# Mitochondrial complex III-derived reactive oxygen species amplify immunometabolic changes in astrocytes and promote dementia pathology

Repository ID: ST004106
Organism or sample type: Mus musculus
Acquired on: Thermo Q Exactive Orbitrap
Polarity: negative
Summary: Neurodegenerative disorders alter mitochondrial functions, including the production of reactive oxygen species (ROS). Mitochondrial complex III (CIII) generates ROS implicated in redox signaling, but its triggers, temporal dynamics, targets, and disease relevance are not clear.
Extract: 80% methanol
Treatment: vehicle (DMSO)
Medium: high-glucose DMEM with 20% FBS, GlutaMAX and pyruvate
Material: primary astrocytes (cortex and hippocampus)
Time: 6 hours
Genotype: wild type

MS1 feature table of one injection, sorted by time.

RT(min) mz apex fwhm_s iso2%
10.42 330.480 1.8e5 6 -
10.42 123.997 1.7e5 16 -
10.42 96.922 1.7e5 7 -
10.42 301.982 1.3e5 10 -
10.42 331.479 9.4e4 5 -
10.44 144.970 3.3e5 18 -
10.44 329.482 2.6e5 6 -
10.44 123.949 2.5e5 14 -
10.44 250.976 2.1e5 4 -
10.44 354.985 1.6e5 8 -
10.44 246.982 1.5e5 5 -
10.44 106.923 1.4e5 9 -
10.44 236.113 1.2e5 6 -
10.44 124.019 1.1e5 8 -
10.44 111.947 5.5e4 8 -
10.46 124.015 3.6e5 13 -
10.46 199.019 3.0e5 16 -
10.46 159.984 2.9e5 12 -
10.46 125.946 2.8e5 7 -
10.46 218.940 2.4e5 6 -
10.46 258.975 1.5e5 23 -
10.46 303.979 1.5e5 19 -
10.46 91.967 1.4e5 7 -
10.46 213.017 1.3e5 13 -
10.46 299.985 1.1e5 14 -
10.48 112.986 4.5e5 41 -
10.48 286.070 3.5e5 12 -
10.48 499.051 3.2e5 9 -
10.48 170.045 2.3e5 16 -
10.48 355.984 1.6e5 8 -
10.48 221.924 1.5e5 11 -
10.50 328.022 3.3e5 12 -
10.50 382.074 2.8e5 14 -
10.50 71.013 2.4e5 5 -
10.50 328.484 2.3e5 9 -
10.50 521.032 2.0e5 13 -
10.50 205.005 9.5e4 13 -
10.50 499.655 7.8e4 8 -
10.50 624.065 7.4e4 5 -
10.52 174.964 4.0e5 33 -
